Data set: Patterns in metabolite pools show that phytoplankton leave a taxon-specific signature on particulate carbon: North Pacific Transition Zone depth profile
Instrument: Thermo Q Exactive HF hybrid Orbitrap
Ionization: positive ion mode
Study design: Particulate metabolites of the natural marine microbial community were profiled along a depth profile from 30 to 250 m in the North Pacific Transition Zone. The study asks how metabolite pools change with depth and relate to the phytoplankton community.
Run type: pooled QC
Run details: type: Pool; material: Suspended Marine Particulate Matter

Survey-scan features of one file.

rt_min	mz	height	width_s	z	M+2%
10.95	876.571	1.3e5	21	-	-
10.95	397.044	1.2e5	35	-	-
10.95	710.571	1.2e5	27	-	-
10.95	607.560	1.1e5	25	-	-
10.95	741.565	9.7e4	8	1	62
10.95	368.546	8.1e4	26	-	-
10.95	608.558	7.6e4	24	-	-
10.95	815.079	6.1e4	42	-	-
10.95	528.554	5.7e4	11	-	-
10.95	601.070	5.0e4	44	-	-
10.95	451.046	3.7e4	27	-	-
10.95	612.053	3.7e4	13	-	-
10.96	313.546	2.3e5	37	-	-
10.96	472.555	2.2e5	30	-	-
10.96	71.038	1.8e5	9	-	-
10.96	289.041	1.8e5	42	-	-
10.96	869.081	1.6e5	32	-	-
10.96	555.555	1.6e5	29	1	-
10.96	580.558	1.6e5	15	-	-
10.96	363.553	1.6e5	27	-	-
10.96	579.560	1.5e5	26	-	-
10.96	525.559	1.3e5	12	-	-
10.96	526.557	1.2e5	27	-	-
10.96	550.562	1.1e5	44	-	-
10.96	739.568	1.1e5	18	-	-
10.96	452.045	1.0e5	41	-	-
10.96	390.055	9.6e4	28	-	-
10.96	604.564	8.9e4	4	-	-
10.96	582.556	6.8e4	16	-	-
10.96	419.053	6.5e4	31	-	-
10.96	415.558	6.5e4	12	-	-
10.96	792.571	5.7e4	19	-	-
10.96	366.050	3.0e4	11	-	-
11.01	230.090	6.1e4	9	-	-
11.03	180.073	4.7e4	11	-	-
11.03	99.045	3.6e4	7	-	-
11.03	174.995	3.5e4	15	-	-
11.05	812.140	1.6e5	11	1	-
11.05	102.055	8.4e4	6	-	-
11.06	250.129	1.5e5	7	-	-
11.06	718.022	1.0e5	6	-	-
11.06	191.103	9.9e4	5	-	-
11.06	158.981	9.3e4	12	-	-
11.06	147.113	7.3e4	16	-	-
11.06	246.110	7.1e4	8	-	-
11.06	190.119	5.9e4	5	-	-
11.06	716.025	5.0e4	6	-	-
11.06	126.895	4.4e4	14	-	-
11.06	115.050	3.9e4	18	-	-
11.06	173.092	3.7e4	10	-	-
11.08	213.094	1.9e5	9	-	-
11.08	214.943	1.1e5	7	-	-
11.08	294.033	8.9e4	20	-	-
11.08	216.940	8.6e4	9	-	-
11.08	169.028	5.0e4	16	-	-
11.08	124.898	4.8e4	6	-	-
11.08	261.095	4.1e4	4	-	-
11.08	186.106	3.3e4	6	-	-
11.08	167.082	3.1e4	7	-	-
11.08	155.107	3.1e4	18	-	-
11.09	210.076	1.1e5	7	-	-
11.09	158.081	1.0e5	10	-	-
11.09	340.036	9.5e4	7	-	-
11.09	343.165	8.8e4	5	-	-
11.09	291.068	8.5e4	8	-	-
11.09	82.946	8.3e4	24	-	-
11.09	201.038	7.9e4	15	-	-
11.09	144.102	7.1e4	10	-	-
11.09	228.123	6.7e4	98	-	-
11.09	349.994	6.6e4	5	-	-
11.09	177.010	6.0e4	23	-	-
11.09	148.087	5.7e4	161	-	-
11.09	351.991	4.9e4	5	-	-
11.09	88.087	3.8e4	7	-	-
11.09	439.211	3.7e4	49	-	-
11.09	249.051	3.6e4	5	-	-
11.09	210.055	3.5e4	5	-	-
11.09	120.102	3.5e4	11	-	-
11.09	126.092	3.4e4	7	-	-
11.11	178.059	1.2e5	12	-	-
11.11	275.135	1.2e5	15	-	-
11.11	343.055	1.1e5	7	-	-
11.11	248.113	1.0e5	8	-	-
11.11	111.075	6.6e4	12	-	-
11.11	213.074	6.0e4	4	-	-
11.11	200.041	4.8e4	10	-	-
11.11	161.092	4.7e4	46	-	-
11.11	503.123	4.6e4	4	-	-
11.11	124.076	4.5e4	125	-	-
11.11	231.875	4.5e4	21	-	-
11.11	233.872	4.4e4	18	-	-
11.11	187.108	4.2e4	7	-	-
11.11	236.150	4.0e4	20	-	-
11.11	254.101	3.6e4	6	-	-
11.11	347.072	3.4e4	4	-	-
11.11	223.097	3.1e4	8	-	-
11.11	179.093	3.1e4	29	-	-
11.12	134.100	7.2e4	8	-	-
11.12	162.087	3.7e4	5	-	-
11.12	152.057	3.4e4	66	-	-
11.12	141.102	3.3e4	8	-	-
11.12	126.055	3.1e4	8	-	-
11.12	82.066	3.0e4	9	-	-
11.14	131.082	1.4e5	22	-	-
11.14	211.012	5.7e4	9	-	-
11.14	93.045	5.7e4	16	-	-
11.14	421.072	4.2e4	6	-	-
11.15	246.022	1.0e5	7	-	-
11.15	155.082	8.5e4	73	-	-
11.15	368.162	7.7e4	8	-	-
11.15	146.081	7.1e4	12	-	-
11.15	143.049	6.9e4	9	-	-
11.15	127.025	5.4e4	6	-	-
11.15	189.031	4.5e4	6	-	-
11.15	254.076	4.3e4	10	-	-
11.15	105.034	3.3e4	28	-	-
11.15	185.960	3.3e4	4	-	-
11.17	294.155	1.9e5	8	1	-
11.17	138.055	1.8e5	74	-	-
11.17	167.049	1.0e5	8	-	-
11.17	427.089	9.7e4	7	-	-
11.17	84.058	8.7e4	34	-	-
11.17	94.042	7.9e4	11	-	-
11.17	161.128	7.3e4	9	-	-
11.17	405.107	7.2e4	6	-	-
11.17	447.692	6.3e4	11	-	-
11.17	484.107	4.8e4	6	-	-
11.17	362.084	4.7e4	8	-	-
11.17	60.056	4.2e4	22	-	-
11.17	570.179	4.0e4	8	-	-
11.17	373.060	3.4e4	8	-	-
11.17	204.053	3.4e4	12	-	-
11.17	391.989	3.3e4	6	-	-
11.17	424.186	3.2e4	31	-	-
11.18	469.198	1.6e5	10	1	-
11.18	491.180	1.3e5	9	-	-
11.18	130.047	1.0e5	7	-	-
11.18	296.066	7.5e4	10	-	-
11.18	98.985	5.6e4	11	-	-
11.18	221.019	5.0e4	8	-	-
11.18	592.162	3.9e4	25	-	-
11.18	140.011	3.2e4	6	-	-
11.20	125.000	1.2e5	8	-	-
11.20	515.213	4.3e4	6	-	-
11.20	396.009	3.4e4	6	-	-
11.21	148.060	5.9e4	9	-	-
11.21	212.895	3.7e4	25	-	-
11.23	76.076	2.1e5	61	-	-
11.23	192.087	9.1e4	13	-	-
11.23	91.095	3.6e4	33	-	-
11.23	549.138	3.5e4	11	-	-
11.24	129.102	1.4e5	207	-	-
11.24	195.077	7.5e4	10	-	-
11.24	234.969	5.1e4	16	-	-
11.24	211.300	4.3e4	34	-	-
11.24	128.954	4.2e4	11	-	-
11.24	285.145	3.7e4	25	-	-
11.24	211.097	3.3e4	32	-	-
11.24	332.034	3.3e4	6	-	-
11.24	132.965	3.3e4	9	-	-
11.26	445.165	1.5e5	26	1	-
11.26	110.027	4.6e4	6	-	-
11.26	195.121	4.2e4	23	-	-
11.28	195.069	1.8e5	8	-	-
11.28	220.118	1.7e5	8	-	-
11.28	139.027	8.9e4	38	-	-
11.28	123.113	4.5e4	18	-	-
11.28	370.052	3.1e4	6	-	-
11.29	292.036	2.3e5	22	-	-
11.29	216.123	6.6e4	12	-	-
11.29	275.143	6.0e4	33	-	-
11.29	559.158	5.2e4	8	-	-
11.29	347.071	4.2e4	7	-	-
11.29	193.942	3.6e4	10	-	-
11.31	348.070	1.6e5	10	-	-
11.31	217.130	6.3e4	11	-	-
11.31	503.124	4.6e4	11	-	-
11.31	236.966	4.2e4	19	-	-
11.31	189.087	3.4e4	30	-	-
11.32	423.183	1.7e5	57	-	-
11.32	247.167	6.8e4	155	-	-
11.32	84.043	4.6e4	24	-	-
11.32	178.098	3.5e4	189	-	-
11.32	339.621	3.3e4	9	-	-
11.32	182.129	3.2e4	27	-	-
11.34	194.102	1.8e5	10	-	-
11.34	285.030	8.2e4	41	-	-
11.34	543.163	7.1e4	8	-	-
11.34	313.996	4.1e4	19	-	-
11.34	308.001	3.3e4	14	-	-
11.34	587.249	3.1e4	11	-	-
11.34	182.060	3.0e4	9	-	-
11.35	64.065	6.2e4	41	-	-
11.35	82.053	4.1e4	109	-	-
11.35	164.092	3.0e4	19	-	-
11.37	332.076	2.0e5	12	1	-
11.37	170.092	3.8e4	53	-	-
11.38	317.193	4.4e4	10	-	-
11.38	167.154	4.2e4	107	-	-
11.40	184.108	1.2e5	14	-	-
11.40	170.118	3.7e4	179	-	-
11.40	243.149	3.7e4	20	-	-
11.41	381.074	2.0e5	19	-	-
11.41	63.058	8.8e4	48	-	-
11.41	139.087	7.2e4	207	-	-
11.41	570.180	5.4e4	20	-	-
11.43	146.092	2.1e5	11	-	-
11.43	114.055	3.2e4	41	-	-
11.45	192.069	1.1e5	8	-	-
11.45	227.945	5.8e4	18	-	-
11.45	282.980	3.6e4	13	-	-
11.45	196.108	2.9e4	23	-	-
11.46	373.093	1.9e5	31	-	-
11.46	154.134	1.1e5	9	-	-
11.46	188.092	7.3e4	11	-	-
11.46	165.009	6.3e4	33	-	-
11.46	207.124	6.2e4	209	-	-
11.46	313.044	5.6e4	40	-	-
11.46	146.118	5.6e4	58	-	-
11.46	148.097	5.4e4	71	-	-
11.46	120.091	3.7e4	98	-	-
11.46	127.020	3.5e4	18	-	-
11.46	177.114	3.1e4	23	-	-
11.48	359.092	9.9e4	19	-	-
11.48	214.107	8.8e4	7	-	-
11.48	528.071	6.8e4	15	-	-
11.48	185.960	5.5e4	17	-	-
11.48	262.954	4.9e4	19	-	-
11.48	439.033	4.3e4	26	-	-
11.48	152.071	3.9e4	76	-	-
11.48	523.177	3.6e4	11	-	-
11.48	416.083	3.5e4	19	-	-
11.49	187.075	1.3e5	17	-	-
11.49	420.015	1.0e5	10	-	-
11.49	273.019	7.0e4	12	-	-
11.49	189.031	7.0e4	15	-	-
11.49	445.274	3.8e4	33	-	-
11.49	266.048	3.7e4	17	-	-
11.49	247.129	3.2e4	18	-	-
11.51	120.066	2.3e5	10	-	-
11.51	484.107	1.8e5	15	-	-
11.51	113.071	1.7e5	211	-	-
11.51	506.089	1.2e5	15	-	-
11.51	316.983	1.2e5	14	-	-
11.51	398.033	1.2e5	11	-	-
11.51	295.001	1.1e5	13	-	-
11.51	250.111	7.8e4	8	-	-
11.51	151.098	6.8e4	153	-	-
11.51	441.997	6.5e4	10	-	-
11.51	310.966	5.6e4	11	-	-
11.51	523.049	5.3e4	10	-	-
11.51	195.121	5.2e4	19	-	-
11.51	127.022	4.6e4	9	-	-
11.51	108.012	4.5e4	15	-	-
11.51	374.156	4.0e4	7	-	-
11.51	150.000	3.9e4	17	-	-
11.51	522.054	3.9e4	12	-	-
11.51	89.035	3.7e4	29	-	-
11.51	194.129	3.0e4	14	-	-
11.52	74.061	2.0e5	48	-	-
11.52	143.049	2.0e5	15	-	-
11.52	213.123	1.8e5	68	-	-
11.52	113.091	7.4e4	141	-	-
11.52	165.102	5.0e4	97	-	-
11.52	171.982	4.9e4	15	-	-
11.52	181.097	4.0e4	69	-	-
11.52	609.121	3.7e4	10	-	-
11.52	435.980	3.2e4	9	-	-
11.52	96.081	3.1e4	34	-	-
11.52	142.123	3.1e4	31	-	-
11.52	182.093	3.0e4	10	-	-
11.52	113.035	3.0e4	17	-	-
11.52	351.135	3.0e4	5	-	-
11.54	106.087	1.6e5	163	-	-
11.54	211.012	9.6e4	16	-	-
11.54	330.010	7.6e4	12	-	-
11.54	144.077	7.5e4	11	-	-
11.54	500.072	4.4e4	14	-	-
11.54	138.103	4.3e4	240	-	-
11.54	413.998	3.9e4	7	-	-
11.54	150.113	3.6e4	29	-	-
11.54	152.029	3.5e4	16	-	-
11.54	376.051	3.2e4	7	-	-
11.54	141.102	3.2e4	33	-	-
11.55	246.022	1.3e5	20	-	-
11.55	168.113	4.7e4	214	-	-
11.55	129.077	4.5e4	29	-	-
11.55	187.127	4.4e4	83	-	-
11.55	193.109	3.7e4	176	-	-
11.55	180.102	3.7e4	36	-	-
11.57	178.123	2.1e5	24	-	-
11.57	239.139	2.0e5	198	1	-
11.57	131.118	1.9e5	199	-	-
11.57	251.037	1.8e5	12	-	-
11.57	363.140	1.5e5	9	-	-
11.57	231.134	1.4e5	71	-	-
11.57	172.116	1.3e5	179	-	-
11.57	131.053	1.2e5	5	-	-
11.57	160.097	7.5e4	124	-	-
11.57	323.064	6.9e4	9	-	-
11.57	283.283	6.0e4	177	-	-
11.57	91.055	5.9e4	49	-	-
11.57	164.082	4.9e4	121	-	-
11.57	246.134	4.6e4	74	-	-
11.57	181.108	4.6e4	144	-	-
11.57	485.109	4.2e4	13	-	-
11.57	414.989	4.0e4	41	-	-
11.57	336.181	3.5e4	43	-	-
11.57	335.084	3.4e4	5	-	-
11.57	463.979	3.0e4	10	-	-
11.58	172.181	4.7e4	25	-	-
11.58	166.050	3.8e4	118	-	-
11.58	167.007	3.3e4	22	-	-
11.60	180.113	3.7e4	124	-	-
11.60	174.011	3.5e4	13	-	-
11.60	91.030	3.3e4	44	-	-
11.60	155.107	3.2e4	35	-	-
11.62	444.271	1.2e5	47	-	-
11.62	143.082	1.2e5	128	-	-
11.62	103.087	1.1e5	48	-	-
11.62	339.345	9.3e4	209	-	-
11.62	210.160	8.6e4	208	-	-
11.62	225.207	8.5e4	206	-	-
11.62	163.098	6.0e4	187	-	-
11.62	357.098	5.9e4	32	-	-
11.62	162.113	5.5e4	71	-	-
11.62	234.134	5.0e4	19	-	-
11.62	96.056	4.9e4	110	-	-
11.62	190.050	4.8e4	116	-	-
11.62	627.175	4.2e4	5	-	-
11.62	162.103	3.9e4	125	-	-
11.62	541.232	3.8e4	7	-	-
11.62	227.535	3.3e4	16	-	-
11.63	524.143	1.5e5	10	-	-
11.63	96.064	1.4e5	202	-	-
11.63	122.071	8.5e4	208	-	-
11.63	133.059	6.2e4	5	-	-
11.63	284.160	5.9e4	13	-	-
11.63	312.106	5.4e4	7	-	-
11.63	154.098	4.8e4	108	-	-
11.63	137.071	4.8e4	105	-	-
11.65	242.223	4.3e4	20	-	-
11.65	190.098	3.2e4	120	-	-
11.66	491.224	1.8e5	14	1	-
11.66	393.120	1.7e5	11	-	-
11.66	337.153	1.3e5	10	-	-
11.66	148.074	1.3e5	9	-	-
11.66	358.164	1.2e5	10	-	-
11.66	102.055	7.9e4	14	-	-
11.66	193.134	7.2e4	197	-	-
11.66	355.164	6.1e4	9	-	-
11.66	186.107	5.3e4	7	-	-
11.66	107.061	5.0e4	50	-	-
11.66	502.160	4.2e4	7	-	-
11.66	219.098	3.9e4	8	-	-
11.66	121.032	3.8e4	56	-	-
11.66	735.230	3.7e4	8	-	-
11.66	239.128	3.5e4	28	-	-
11.66	135.077	3.2e4	15	-	-
11.66	113.035	3.2e4	128	-	-
11.66	480.179	3.1e4	6	-	-
11.66	174.113	3.1e4	14	-	-
11.66	250.129	3.0e4	6	-	-
11.66	141.001	3.0e4	55	-	-
11.68	400.244	2.0e5	205	1	-
11.68	383.218	1.9e5	152	-	-
11.68	165.114	1.7e5	209	-	-
11.68	166.098	1.6e5	443	-	-
11.68	241.155	9.7e4	204	-	-
11.68	89.042	8.4e4	11	-	-
11.68	415.213	8.0e4	8	-	-
11.68	374.195	6.2e4	11	-	-
11.68	313.176	6.2e4	137	-	-
11.68	300.192	5.9e4	42	-	-
11.68	230.140	5.9e4	99	-	-
11.68	127.062	5.5e4	82	-	-
11.68	170.058	3.5e4	6	-	-
11.69	587.229	1.0e5	12	-	-
11.69	151.070	1.0e5	10	-	-
11.69	136.087	9.9e4	191	-	-
11.69	152.082	9.8e4	208	-	-
11.69	228.196	7.4e4	210	-	-
11.69	397.057	6.8e4	7	-	-
11.69	210.087	5.9e4	174	-	-
11.69	189.114	5.8e4	64	-	-
11.69	232.119	5.5e4	55	-	-
11.69	223.063	5.5e4	9	-	-
11.69	134.071	4.9e4	94	-	-
11.69	301.132	4.7e4	7	-	-
11.69	225.054	4.4e4	6	-	-
11.69	257.165	4.2e4	25	-	-
11.69	266.223	4.1e4	134	-	-
11.69	167.082	3.7e4	212	-	-
11.69	501.233	3.7e4	6	-	-
11.69	122.097	3.4e4	171	-	-
11.69	85.040	3.3e4	171	-	-
11.69	222.149	3.2e4	6	-	-
11.69	175.087	3.2e4	39	-	-
11.69	429.087	3.1e4	6	-	-
11.69	236.150	3.1e4	21	-	-
